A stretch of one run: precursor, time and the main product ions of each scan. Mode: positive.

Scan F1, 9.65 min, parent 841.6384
strong (>30%): 841.6367
weak (<5%): 255.2298 228.2040 312.2994 283.2643 837.6911 311.2917 227.2024 302.7181 309.2797 838.7047 835.7885

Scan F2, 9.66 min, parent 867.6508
strong (>30%): 867.6578
medium (5-30%): 864.7145 865.7231 227.2003 255.2309
weak (<5%): 256.2359 311.2947 283.2622 228.2063 863.6862 200.1677 85.1005 641.4717 309.2938 133.0591 254.1410 710.4493 87.0444 310.2771 603.4119 405.4126 844.5264

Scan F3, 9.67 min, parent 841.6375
strong (>30%): 841.6390
weak (<5%): 837.6945 227.1987 312.2996 839.7079 255.2359 838.6781 311.2859 284.2668 777.2951 837.6458 329.1462 255.2103 557.3674 641.6205 755.4200 229.2053 839.5560 309.2752 558.3860 797.9953 310.8905

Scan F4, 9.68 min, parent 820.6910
strong (>30%): 820.6888
medium (5-30%): 227.1992 255.2312 311.2975 283.2643
weak (<5%): 309.2798 228.2049 312.3051 818.6901 256.2336 819.0868 542.3586 89.0561 595.4189 191.1901 415.3334 669.8529 816.0663 538.4700 775.6700 819.0325 594.4648

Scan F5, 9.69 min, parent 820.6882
strong (>30%): 820.6909
medium (5-30%): 255.2325 283.2595 227.2033 311.3004 818.6701 309.2821
weak (<5%): 117.0907 256.2282 763.0946 260.1174 312.2895 340.3403 809.2122 284.3011 256.1264 800.5936 448.2184 814.8887 258.1046 336.2853 359.2828

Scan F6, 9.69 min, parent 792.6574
strong (>30%): 227.2004 283.2628 311.2946 255.2323 792.6562
medium (5-30%): 256.2328 312.2998 284.2690 513.3315 569.3895 109.0982
weak (<5%): 618.8443 508.2750 541.3735 783.8774 227.1728 133.0812 301.2187 299.2680 513.2786 228.1995 789.5598

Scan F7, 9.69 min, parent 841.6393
strong (>30%): 841.6402
weak (<5%): 228.2027 164.1068 227.1951 87.0413 837.7036 838.5865 839.6859 749.9928 421.3349 311.1613 718.4977 445.2892 539.5426 173.1081 311.2883 839.5993 312.2947 229.2041 835.8799 839.4540

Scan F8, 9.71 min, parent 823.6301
strong (>30%): 823.6288 820.6897
medium (5-30%): 821.6967
weak (<5%): 227.2010 311.2930 820.6083 255.2412 309.2807 258.2438 598.5579 256.2418 313.3076 821.7869 441.8277 777.4316 820.0836 739.6811 255.2026 718.4868 271.2252 228.2022 282.2859

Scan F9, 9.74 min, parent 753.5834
strong (>30%): 753.5864
weak (<5%): 255.2281 147.1167 311.2915 497.3480 750.6725 734.6155 171.0349 525.3736 712.3895 475.3959 704.4613 751.4813 493.3535 256.2348 735.6382 407.3889 748.9547 703.4994 742.8499 751.1077 268.1925

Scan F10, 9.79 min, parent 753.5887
strong (>30%): 753.5875
weak (<5%): 749.6196 553.4214

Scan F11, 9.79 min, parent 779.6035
strong (>30%): 779.6038
medium (5-30%): 776.6602 777.6709
weak (<5%): 227.2008 255.2341 115.0746 301.2192 311.2948 539.5643 283.2634 101.0999 369.3588 497.3406 777.5297 313.2957 776.5285 117.0904 312.2971 284.2527 446.6509 513.3381 765.9748

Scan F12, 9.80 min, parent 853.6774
strong (>30%): 853.6763
weak (<5%): 850.7310 849.6506 312.2898 851.6856 771.1048 851.5774 283.2593 285.0324 287.1465 443.4009 615.0850 845.9380 849.7984 569.4260 849.7213 851.3290 115.1087 682.0474 850.6603 692.4664 772.3818

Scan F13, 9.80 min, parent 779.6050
strong (>30%): 779.6029
medium (5-30%): 776.6744 227.2044 777.6711 311.2980
weak (<5%): 777.6101 403.2000 284.2637 81.0344 214.1550 775.6472 301.2264 751.9878 776.5841 283.2491 255.2312 750.8693 770.4615

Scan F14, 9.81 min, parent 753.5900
strong (>30%): 753.5903
weak (<5%): 749.6219 227.2046 453.3352 629.0893 475.4468 672.9742 712.3950 161.1310 195.0003 694.6067 749.8516 255.1964 750.6349 228.2114 270.2081 558.3727 751.6309 737.8621 523.3297 734.6529 751.5912

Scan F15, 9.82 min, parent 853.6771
strong (>30%): 853.6759
weak (<5%): 283.2632 311.2960 849.7225 850.7216 312.2942 805.5283 851.6672 851.5189

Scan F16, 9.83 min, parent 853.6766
strong (>30%): 853.6760
weak (<5%): 312.2974 283.2636 850.7259 311.2983 284.2676 849.7181

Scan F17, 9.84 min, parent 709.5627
strong (>30%): 709.5620
weak (<5%): 255.2366 707.4548 180.0935 678.4800 453.3183 135.0766 663.4536 692.6489 264.2766 706.4843 541.4363

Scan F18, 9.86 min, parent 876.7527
strong (>30%): 876.7556
medium (5-30%): 311.2945 283.2648
weak (<5%): 443.3802 285.2728 312.3015 113.1254 805.5677 874.6351 812.8079 298.1771 284.2729 442.4396 739.5074 873.5941 209.1336 390.3326 599.4946 831.6796 869.8883 219.1030 865.8137

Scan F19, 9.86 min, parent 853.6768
strong (>30%): 853.6774
weak (<5%): 283.2625 311.2949 284.2664 849.7189 312.3003

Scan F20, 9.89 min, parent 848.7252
strong (>30%): 283.2640 311.2962 848.7234
medium (5-30%): 312.2980 284.2668
weak (<5%): 597.4341 569.4028 313.3006

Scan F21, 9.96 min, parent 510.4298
strong (>30%): 510.4331 492.4198
medium (5-30%): 493.4195 464.4236 147.1129 310.2150 160.1097 463.4070
weak (<5%): 308.2298 284.2300 203.1691 418.3475 507.4550 109.1045 93.0680 138.1344 494.4413 137.1291 508.2533 120.0871 161.1279 508.4646

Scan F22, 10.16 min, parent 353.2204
strong (>30%): 230.1371 148.0856
medium (5-30%): 124.0874 149.0878 321.8117 217.0345 313.8548 102.0493 143.0615 170.9959 262.8294 116.9712 228.8757 135.0568 230.0767 286.8192 287.8790 300.8312 105.0466 150.0708 311.1511 172.0132

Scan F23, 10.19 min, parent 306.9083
strong (>30%): 258.8867 305.1584 260.8867 228.8768 283.8904 240.8800 116.8778 230.8779
medium (5-30%): 168.8915 218.8997 248.8799 167.8856 268.9147 259.8883 257.9124 281.9024 225.8916 288.9196 284.8839 118.8750 176.8780 212.9235

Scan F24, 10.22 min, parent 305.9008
strong (>30%): 258.8880 240.8744
medium (5-30%): 281.9020 260.8857 246.8879 228.8754 280.8847 285.9161 237.8848 230.8705 169.8821 167.8891 113.8690 242.9015 261.8867 116.8767 205.8997 208.8754 234.8945 178.8868 198.8990 191.8782

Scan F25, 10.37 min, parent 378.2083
strong (>30%): 355.1932 353.1698 335.1635
medium (5-30%): 227.2015 160.9874 185.0244 337.1771 354.1819 356.2033 314.1435 333.1538 140.9994 179.1859 334.1857 258.8635 336.7966 276.0776 156.0182 357.1991 330.8189 214.9097 353.2135

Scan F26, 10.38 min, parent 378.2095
strong (>30%): 355.1867 335.1732 337.1729 356.1946 353.1861
medium (5-30%): 168.9973 354.1927 243.0783 134.9912 200.8778 290.8586 350.7605 336.1777 288.8694 280.8725 294.8528 228.2141 215.7876 234.8503 237.8263 346.8513 349.2221

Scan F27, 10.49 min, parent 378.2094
strong (>30%): 355.1955
medium (5-30%): 335.1628 353.1774 356.1943 269.0855 336.1653 337.1894 130.9788 151.0201 298.8495 171.0424 352.1642 81.0705 334.1603 163.0185 307.8387 336.8411 354.1954 294.8252 320.0730 226.8875 265.0478

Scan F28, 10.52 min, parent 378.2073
strong (>30%): 355.1898 335.1646 356.1887 336.1651 337.1800
medium (5-30%): 353.1838 375.2099 228.2115 254.8825 220.8860 352.1666 165.0006 350.8672 332.8576 206.8863 330.1693 91.0525 324.7643 238.0662 318.8430 304.3364 175.0143

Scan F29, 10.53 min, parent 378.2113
strong (>30%): 355.1917 337.1841 335.1618 356.1944
medium (5-30%): 333.1541 353.1865 334.1610 198.0179 354.1835 199.0224 351.1632 338.1900 239.0457 166.9769 165.0335 175.0081 332.8637 151.9938 331.1367 267.8569 326.8254 329.1193

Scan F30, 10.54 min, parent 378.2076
strong (>30%): 355.1913 337.1880 335.1634 356.1902
medium (5-30%): 197.8876 353.2053 336.1694 174.9888 375.2223 227.1936 166.9758 294.8357 214.0424 333.1207 353.1754 193.0664 132.9888 281.1007 288.8878 144.9625 225.0205 227.2184

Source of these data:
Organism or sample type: Homo sapiens
Mass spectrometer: maXis
Preparation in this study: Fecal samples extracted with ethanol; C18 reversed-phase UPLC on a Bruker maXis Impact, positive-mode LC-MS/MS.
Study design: Fecal samples from American Gut Project participants, a subset chosen for high or low plant consumption.
Method: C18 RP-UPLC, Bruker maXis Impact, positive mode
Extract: ethanol
Material: feces
Data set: AGP high/low plant consumption subset
Repository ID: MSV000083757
